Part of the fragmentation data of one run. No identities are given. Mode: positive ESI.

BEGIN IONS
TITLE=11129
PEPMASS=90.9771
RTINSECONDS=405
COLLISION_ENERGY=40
54.2411 8
56.5931 7
58.5023 7
65.0390 100
80.1488 11
88.1529 8
END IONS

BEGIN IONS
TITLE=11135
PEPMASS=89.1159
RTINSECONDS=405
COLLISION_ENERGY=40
72.0449 86
72.0814 10
89.1160 100
END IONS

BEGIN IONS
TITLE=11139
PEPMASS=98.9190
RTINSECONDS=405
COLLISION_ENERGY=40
57.0703 64
58.0292 37
58.0659 63
81.0705 37
98.9189 100
END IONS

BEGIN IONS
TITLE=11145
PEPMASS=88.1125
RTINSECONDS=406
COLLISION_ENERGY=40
55.0548 1
70.0657 2
72.0448 5
88.1123 100
END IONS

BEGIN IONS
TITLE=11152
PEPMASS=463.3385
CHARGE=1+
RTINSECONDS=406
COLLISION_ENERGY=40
54.9243 2
88.1125 5
112.8955 6
114.8927 2
303.0359 7
337.2315 3
351.2152 4
463.3370 100
END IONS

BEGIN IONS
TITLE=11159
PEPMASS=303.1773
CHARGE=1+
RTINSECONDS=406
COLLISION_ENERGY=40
91.0546 1
212.2360 1
303.1769 100
END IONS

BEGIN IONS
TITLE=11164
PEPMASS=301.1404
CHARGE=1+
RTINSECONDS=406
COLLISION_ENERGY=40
57.0700 3
70.0651 3
88.0757 4
96.9212 2
98.9186 5
102.0905 2
106.0856 2
282.2748 2
284.2924 3
301.1414 100
END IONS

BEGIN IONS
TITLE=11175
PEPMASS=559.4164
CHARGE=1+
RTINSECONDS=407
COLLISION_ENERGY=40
96.0565 8
163.0716 13
177.0881 100
179.1036 67
179.1373 5
193.1192 79
209.1524 7
303.0428 8
309.2024 61
310.2070 9
325.2361 8
367.2448 6
441.3175 51
442.3219 9
END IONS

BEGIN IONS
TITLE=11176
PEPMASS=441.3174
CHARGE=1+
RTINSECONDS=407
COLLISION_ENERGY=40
96.0558 9
177.0878 7
179.1037 56
191.1034 6
193.1193 100
194.1220 6
195.1348 7
209.1505 14
251.1590 5
325.2329 15
441.3121 34
END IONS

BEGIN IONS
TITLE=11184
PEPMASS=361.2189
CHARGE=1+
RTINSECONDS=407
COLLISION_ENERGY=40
361.2185 100
361.3848 1
361.4285 1
END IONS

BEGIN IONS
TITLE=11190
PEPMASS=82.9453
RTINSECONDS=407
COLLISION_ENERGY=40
53.0028 5
55.0548 100
82.9453 19
END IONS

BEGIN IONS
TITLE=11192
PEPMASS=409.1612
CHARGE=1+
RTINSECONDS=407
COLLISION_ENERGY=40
86.0965 3
112.8952 2
124.9986 2
340.2870 1
409.1615 100
END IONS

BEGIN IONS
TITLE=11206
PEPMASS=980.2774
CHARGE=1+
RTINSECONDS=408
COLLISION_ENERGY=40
73.0472 98
91.0577 36
149.0445 45
167.0553 31
221.0842 21
225.0425 47
239.0945 43
281.0505 19
285.0089 21
299.0610 100
344.9756 19
355.0692 52
359.0274 41
429.0881 52
END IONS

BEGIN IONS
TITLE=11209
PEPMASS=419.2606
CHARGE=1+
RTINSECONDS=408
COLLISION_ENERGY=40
418.9920 1
419.0501 1
419.2606 100
END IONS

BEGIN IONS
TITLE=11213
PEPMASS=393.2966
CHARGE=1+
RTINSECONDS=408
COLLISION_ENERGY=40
134.0967 5
149.0246 2
150.0275 1
151.0279 1
216.7786 1
281.1720 2
303.0824 1
322.2561 1
393.3009 100
END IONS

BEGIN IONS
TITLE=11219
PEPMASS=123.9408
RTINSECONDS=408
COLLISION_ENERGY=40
55.0550 31
81.0701 100
END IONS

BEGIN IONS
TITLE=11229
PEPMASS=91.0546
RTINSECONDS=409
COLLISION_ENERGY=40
51.7224 2
65.0390 19
66.0428 2
69.1173 2
91.0544 100
END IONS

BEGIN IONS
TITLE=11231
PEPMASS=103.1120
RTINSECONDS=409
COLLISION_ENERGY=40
58.0659 5
60.0813 98
61.0846 100
END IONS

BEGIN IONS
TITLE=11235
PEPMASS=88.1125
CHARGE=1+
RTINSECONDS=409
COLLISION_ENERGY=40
53.0027 1
55.0548 1
70.0656 2
72.0448 4
88.1124 100
END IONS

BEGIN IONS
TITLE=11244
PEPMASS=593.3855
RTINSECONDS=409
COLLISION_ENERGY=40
55.0550 3
57.0703 3
65.9281 3
65.9347 3
69.0704 5
70.0072 2
112.8958 5
256.2664 4
282.2800 5
310.3150 3
311.3093 5
312.3270 6
535.3479 7
593.3863 100
END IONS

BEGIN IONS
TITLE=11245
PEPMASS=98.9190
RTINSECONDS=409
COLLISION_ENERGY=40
57.0703 34
58.0654 61
81.0701 41
98.9188 100
END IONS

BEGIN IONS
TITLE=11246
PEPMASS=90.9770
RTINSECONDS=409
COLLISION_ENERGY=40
65.0390 100
73.0471 10
END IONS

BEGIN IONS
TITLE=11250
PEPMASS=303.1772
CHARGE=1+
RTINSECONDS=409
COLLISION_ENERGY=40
81.0707 1
91.0545 2
93.0698 1
121.1006 1
135.1165 1
303.1772 100
END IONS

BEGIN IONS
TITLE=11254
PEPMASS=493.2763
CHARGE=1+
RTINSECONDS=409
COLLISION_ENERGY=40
80.9481 4
102.1288 3
112.8953 2
114.8924 3
184.0723 7
214.9473 2
231.9600 2
303.0315 4
493.2755 100
END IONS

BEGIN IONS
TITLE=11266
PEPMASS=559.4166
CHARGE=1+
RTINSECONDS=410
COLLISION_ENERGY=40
96.0563 8
163.0723 16
177.0878 100
178.0901 4
179.1036 68
193.1194 85
193.1584 5
209.1516 9
309.2020 54
310.2056 9
325.2386 7
367.2453 7
441.3171 58
442.3172 8
END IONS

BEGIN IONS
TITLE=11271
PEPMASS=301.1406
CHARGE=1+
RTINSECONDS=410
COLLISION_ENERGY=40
57.0700 4
70.0650 5
88.0749 6
96.9209 4
98.9184 5
106.0847 2
113.9151 2
165.0842 2
216.7971 3
282.2803 2
284.2872 3
301.1413 100
END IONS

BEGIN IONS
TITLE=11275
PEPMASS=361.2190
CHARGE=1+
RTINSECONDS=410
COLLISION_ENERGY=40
361.0052 1
361.0515 1
361.2188 100
361.4321 1
END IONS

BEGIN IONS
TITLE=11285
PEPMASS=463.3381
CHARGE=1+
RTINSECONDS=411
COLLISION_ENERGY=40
88.1124 5
96.9214 3
112.8959 9
114.8935 5
154.8921 2
303.0700 2
351.2125 4
454.9112 2
463.3369 100
END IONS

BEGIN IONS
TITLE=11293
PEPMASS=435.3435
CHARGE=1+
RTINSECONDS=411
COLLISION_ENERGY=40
86.0963 2
112.8957 2
114.8922 2
119.0869 1
125.0009 2
140.0096 1
323.2173 1
337.2339 4
435.3444 100
END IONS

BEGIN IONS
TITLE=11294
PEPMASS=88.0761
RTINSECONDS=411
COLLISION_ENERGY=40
53.0026 3
55.0548 6
70.0657 12
72.0448 23
88.0763 100
END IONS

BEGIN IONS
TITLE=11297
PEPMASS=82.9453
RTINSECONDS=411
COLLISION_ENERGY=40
53.0029 5
55.0548 100
82.9454 21
END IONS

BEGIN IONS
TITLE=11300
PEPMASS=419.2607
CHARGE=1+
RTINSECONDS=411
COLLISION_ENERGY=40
418.9962 1
419.0488 1
419.2605 100
END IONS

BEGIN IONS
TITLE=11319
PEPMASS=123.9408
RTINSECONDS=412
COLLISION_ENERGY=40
55.0551 78
79.0544 46
81.0704 100
83.0503 49
END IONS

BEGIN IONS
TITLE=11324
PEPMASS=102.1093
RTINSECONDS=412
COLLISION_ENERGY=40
60.0813 100
END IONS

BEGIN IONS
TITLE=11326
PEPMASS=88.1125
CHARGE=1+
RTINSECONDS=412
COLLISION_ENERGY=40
53.0030 1
55.0547 1
70.0655 2
72.0448 4
88.1124 100
END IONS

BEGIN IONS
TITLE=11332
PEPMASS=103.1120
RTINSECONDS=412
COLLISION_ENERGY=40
60.0813 100
61.0846 96
75.1001 5
END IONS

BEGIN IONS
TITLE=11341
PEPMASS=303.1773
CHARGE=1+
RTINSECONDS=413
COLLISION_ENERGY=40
58.0658 1
91.0545 2
212.2375 1
303.1772 100
END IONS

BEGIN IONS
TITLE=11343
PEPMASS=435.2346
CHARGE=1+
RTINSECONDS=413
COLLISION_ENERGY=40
86.0971 2
86.9153 1
112.8958 2
114.8933 1
124.9998 2
174.1241 1
184.0734 1
209.1350 1
303.0510 1
435.2349 100
END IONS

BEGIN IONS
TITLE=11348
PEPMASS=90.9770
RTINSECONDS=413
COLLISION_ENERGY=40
65.0392 100
END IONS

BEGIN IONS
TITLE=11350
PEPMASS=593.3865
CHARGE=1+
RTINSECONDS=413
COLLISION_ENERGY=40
65.9280 3
65.9347 3
69.0690 2
71.0858 2
96.9228 3
104.1030 2
112.8956 8
200.1324 2
282.2752 3
312.3267 4
535.3409 6
593.3857 100
END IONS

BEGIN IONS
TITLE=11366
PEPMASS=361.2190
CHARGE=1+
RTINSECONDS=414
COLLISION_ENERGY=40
361.2188 100
361.3847 1
361.4295 1
END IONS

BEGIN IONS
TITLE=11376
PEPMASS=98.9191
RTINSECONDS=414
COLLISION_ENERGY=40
58.0654 31
98.9189 100
END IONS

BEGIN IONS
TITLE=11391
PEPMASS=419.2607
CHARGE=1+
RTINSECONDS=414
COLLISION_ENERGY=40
418.9925 1
419.2606 100
419.4689 1
END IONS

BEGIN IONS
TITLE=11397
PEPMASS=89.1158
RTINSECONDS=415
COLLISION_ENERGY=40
72.0448 85
72.0813 9
89.1160 100
END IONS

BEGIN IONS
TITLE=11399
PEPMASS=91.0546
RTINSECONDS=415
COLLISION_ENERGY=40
65.0391 19
91.0545 100
END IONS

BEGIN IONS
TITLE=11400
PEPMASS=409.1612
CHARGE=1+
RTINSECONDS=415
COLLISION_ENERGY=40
303.0800 2
409.1614 100
END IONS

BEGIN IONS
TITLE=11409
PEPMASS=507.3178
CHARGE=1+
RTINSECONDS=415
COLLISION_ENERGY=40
80.9482 100
449.3586 47
450.3621 10
507.3246 9
END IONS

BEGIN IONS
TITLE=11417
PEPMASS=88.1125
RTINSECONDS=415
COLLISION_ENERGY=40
53.0028 1
55.0546 1
70.0658 2
72.0448 4
88.1124 100
END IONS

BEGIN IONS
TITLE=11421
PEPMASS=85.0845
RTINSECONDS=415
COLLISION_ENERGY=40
58.0657 68
67.0547 100
69.0702 45
END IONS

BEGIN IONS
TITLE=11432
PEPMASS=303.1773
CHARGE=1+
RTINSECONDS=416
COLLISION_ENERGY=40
58.0657 2
88.0753 1
91.0545 5
212.2368 2
303.1772 100
END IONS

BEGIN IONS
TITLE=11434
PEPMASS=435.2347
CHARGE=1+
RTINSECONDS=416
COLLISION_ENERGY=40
86.0968 1
124.9998 1
191.1245 1
209.1335 3
210.1378 2
248.2137 1
322.2621 1
435.2324 100
END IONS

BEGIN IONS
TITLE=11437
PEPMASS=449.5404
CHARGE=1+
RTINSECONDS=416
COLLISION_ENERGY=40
50.0370 45
337.2360 100
END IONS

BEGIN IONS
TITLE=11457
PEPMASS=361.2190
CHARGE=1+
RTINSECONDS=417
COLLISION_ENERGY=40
361.2188 100
361.3878 1
361.4296 1
END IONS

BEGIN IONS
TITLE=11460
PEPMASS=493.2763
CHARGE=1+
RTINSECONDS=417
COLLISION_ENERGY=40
80.9484 2
86.0965 3
101.8714 1
124.9993 2
184.0724 9
303.0678 4
451.3699 2
493.2766 100
END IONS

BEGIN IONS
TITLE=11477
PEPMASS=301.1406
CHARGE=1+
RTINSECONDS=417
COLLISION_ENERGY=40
57.0702 6
70.0649 9
88.0753 10
98.9185 3
102.0900 3
106.0859 5
242.0957 3
284.2919 8
301.1417 100
END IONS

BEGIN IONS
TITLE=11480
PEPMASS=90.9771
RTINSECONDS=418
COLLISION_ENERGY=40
65.0391 100
END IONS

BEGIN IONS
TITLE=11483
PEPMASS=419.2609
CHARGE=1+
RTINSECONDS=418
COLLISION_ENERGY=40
418.9922 1
419.0506 1
419.2609 100
END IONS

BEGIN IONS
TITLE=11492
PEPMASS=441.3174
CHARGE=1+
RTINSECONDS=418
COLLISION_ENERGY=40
96.0558 10
177.0881 6
179.1036 52
191.1038 6
193.1193 100
194.1219 7
195.1346 6
209.1506 14
251.1617 5
325.2333 14
END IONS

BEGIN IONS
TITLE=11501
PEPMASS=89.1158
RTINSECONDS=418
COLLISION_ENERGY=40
72.0449 74
72.0814 11
89.1161 100
END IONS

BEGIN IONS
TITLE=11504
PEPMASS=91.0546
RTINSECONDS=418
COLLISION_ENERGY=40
65.0391 19
66.0429 1
91.0545 100
END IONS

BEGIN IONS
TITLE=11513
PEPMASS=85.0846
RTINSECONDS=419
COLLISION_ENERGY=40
67.0544 77
69.0707 100
73.9581 78
END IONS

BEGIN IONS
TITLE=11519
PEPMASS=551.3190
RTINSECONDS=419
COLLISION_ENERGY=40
59.0452 4
105.0784 4
401.7595 4
551.3256 100
END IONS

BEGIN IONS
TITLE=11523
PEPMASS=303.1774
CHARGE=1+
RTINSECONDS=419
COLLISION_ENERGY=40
58.0655 1
91.0546 3
212.2371 1
303.1771 100
END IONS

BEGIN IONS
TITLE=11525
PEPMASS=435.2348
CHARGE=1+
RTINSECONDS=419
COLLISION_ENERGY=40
80.0712 1
125.0011 1
209.1351 1
210.1399 1
435.2325 100
END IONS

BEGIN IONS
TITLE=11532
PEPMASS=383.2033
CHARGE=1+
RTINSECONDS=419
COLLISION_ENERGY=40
96.0562 4
152.0911 3
165.0380 2
193.1199 24
194.1218 2
195.1358 3
207.1348 2
209.1507 9
214.2531 2
228.8947 2
267.1277 2
267.1915 9
327.1378 3
383.2000 100
END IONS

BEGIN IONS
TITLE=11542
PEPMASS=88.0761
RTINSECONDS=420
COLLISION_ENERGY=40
53.0027 4
55.0547 8
70.0656 10
72.0449 24
88.0764 100
END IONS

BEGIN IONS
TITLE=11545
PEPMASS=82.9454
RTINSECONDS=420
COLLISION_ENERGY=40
53.0392 5
55.0548 100
82.9453 19
END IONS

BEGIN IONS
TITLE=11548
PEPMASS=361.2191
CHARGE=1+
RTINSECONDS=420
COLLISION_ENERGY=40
361.2188 100
361.3849 1
361.4298 1
END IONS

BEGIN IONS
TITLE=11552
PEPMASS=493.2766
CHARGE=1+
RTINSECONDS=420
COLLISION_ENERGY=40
80.0737 1
80.9478 2
86.0972 2
102.1267 1
104.1079 2
124.9995 2
184.0734 6
213.2256 3
303.0132 2
303.0937 2
425.9553 1
451.3566 2
493.2773 100
END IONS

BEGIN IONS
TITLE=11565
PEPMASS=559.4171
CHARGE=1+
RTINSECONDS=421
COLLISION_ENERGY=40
96.0564 8
163.0718 16
177.0880 100
178.0903 7
179.1036 61
193.1192 80
194.1226 6
209.1503 8
309.2030 55
310.2044 7
325.2348 7
367.2458 8
441.3178 49
442.3239 10
END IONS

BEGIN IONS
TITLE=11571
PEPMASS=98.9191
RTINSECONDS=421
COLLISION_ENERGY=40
55.0549 76
57.0703 60
81.0702 42
98.9191 100
END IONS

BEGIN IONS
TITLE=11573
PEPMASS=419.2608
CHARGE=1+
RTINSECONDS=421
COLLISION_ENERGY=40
418.9919 1
419.2604 100
419.4678 1
END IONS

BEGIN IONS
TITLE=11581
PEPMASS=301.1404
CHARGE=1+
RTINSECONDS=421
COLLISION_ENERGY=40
57.0700 4
70.0651 5
88.0749 5
98.9191 3
106.0853 4
282.2773 4
283.1759 2
284.2905 4
301.1413 100
END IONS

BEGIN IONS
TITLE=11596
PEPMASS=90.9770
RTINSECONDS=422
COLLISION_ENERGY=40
63.5827 9
65.0392 100
END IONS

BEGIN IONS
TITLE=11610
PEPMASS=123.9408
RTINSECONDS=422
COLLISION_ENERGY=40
81.0701 100
94.4203 50
109.7021 52
END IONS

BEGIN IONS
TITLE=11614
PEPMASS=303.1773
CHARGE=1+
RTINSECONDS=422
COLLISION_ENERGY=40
58.0657 1
91.0543 1
212.2360 1
303.1770 100
END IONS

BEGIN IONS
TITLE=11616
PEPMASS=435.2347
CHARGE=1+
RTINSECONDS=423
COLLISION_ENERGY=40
64.9003 1
117.1241 1
209.1328 1
210.1383 1
212.2280 2
303.0760 3
435.2323 100
END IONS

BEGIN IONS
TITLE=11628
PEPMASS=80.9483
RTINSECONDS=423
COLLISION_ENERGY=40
53.0391 26
65.0391 4
79.0546 100
80.9483 63
END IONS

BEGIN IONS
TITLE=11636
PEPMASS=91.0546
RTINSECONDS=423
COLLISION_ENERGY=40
65.0391 21
80.1544 2
91.0545 100
END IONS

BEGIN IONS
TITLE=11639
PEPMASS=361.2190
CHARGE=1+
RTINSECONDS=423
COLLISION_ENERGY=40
361.2185 100
361.3853 1
361.4291 1
END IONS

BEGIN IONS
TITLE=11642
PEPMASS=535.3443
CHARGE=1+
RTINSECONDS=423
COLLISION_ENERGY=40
73.0469 1
104.1072 1
149.0433 1
281.0515 1
299.0606 2
415.0323 1
477.3108 3
478.3191 1
535.3439 100
END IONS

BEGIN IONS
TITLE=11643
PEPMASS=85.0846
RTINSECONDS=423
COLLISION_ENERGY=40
58.0654 63
69.0702 100
END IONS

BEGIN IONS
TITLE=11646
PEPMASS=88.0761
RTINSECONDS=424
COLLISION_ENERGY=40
53.0026 4
55.0550 7
70.0656 15
72.0450 30
88.0763 100
END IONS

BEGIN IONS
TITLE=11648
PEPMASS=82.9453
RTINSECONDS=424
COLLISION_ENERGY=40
53.0030 5
55.0548 100
82.9454 24
END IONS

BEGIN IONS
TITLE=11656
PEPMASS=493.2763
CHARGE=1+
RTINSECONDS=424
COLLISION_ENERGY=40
80.9488 1
86.0967 2
104.1076 1
124.9997 2
184.0717 4
213.2547 2
217.2664 1
303.0349 3
328.7101 1
493.2764 100
END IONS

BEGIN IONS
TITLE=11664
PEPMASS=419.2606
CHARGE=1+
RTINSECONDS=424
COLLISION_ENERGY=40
418.9951 1
419.0511 1
419.2608 100
END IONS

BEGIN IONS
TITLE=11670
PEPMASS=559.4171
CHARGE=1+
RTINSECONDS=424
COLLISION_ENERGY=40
96.0559 10
104.1073 5
163.0726 16
177.0880 100
179.1037 64
193.1193 77
194.1193 4
209.1512 8
309.2031 61
310.2049 6
325.2315 7
367.2400 5
441.3164 47
442.3172 10
END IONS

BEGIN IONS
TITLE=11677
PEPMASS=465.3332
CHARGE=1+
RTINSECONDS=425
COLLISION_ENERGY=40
112.8951 3
114.8923 3
186.9144 2
374.2100 2
465.3374 100
END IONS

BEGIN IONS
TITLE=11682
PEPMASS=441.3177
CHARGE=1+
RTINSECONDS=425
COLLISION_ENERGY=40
96.0558 10
177.0881 6
179.1036 54
191.1031 6
193.1193 100
194.1215 8
195.1355 6
209.1505 15
251.1588 4
325.2334 14
441.3234 23
END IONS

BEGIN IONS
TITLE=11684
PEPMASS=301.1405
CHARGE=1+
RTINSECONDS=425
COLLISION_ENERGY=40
57.0696 2
70.0649 3
88.0758 3
89.0592 2
106.0853 2
242.0998 2
266.0966 2
301.1411 100
END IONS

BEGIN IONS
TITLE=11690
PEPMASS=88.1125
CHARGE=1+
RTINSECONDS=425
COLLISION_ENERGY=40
53.0028 1
55.0548 1
70.0656 2
72.0448 4
88.1124 100
END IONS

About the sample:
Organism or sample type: Homo sapiens
Mass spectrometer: Thermo Orbitrap Exploris 120
Preparation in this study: 10 uL whole blood extracted with 90 uL cold 5:3:2 methanol:acetonitrile:water, vortexed, centrifuged; positive mode dried and resuspended in 0.1% formic acid. C18 reversed phase LC, Orbitrap full MS 65-975 m/z, 120,000 resolution.
Run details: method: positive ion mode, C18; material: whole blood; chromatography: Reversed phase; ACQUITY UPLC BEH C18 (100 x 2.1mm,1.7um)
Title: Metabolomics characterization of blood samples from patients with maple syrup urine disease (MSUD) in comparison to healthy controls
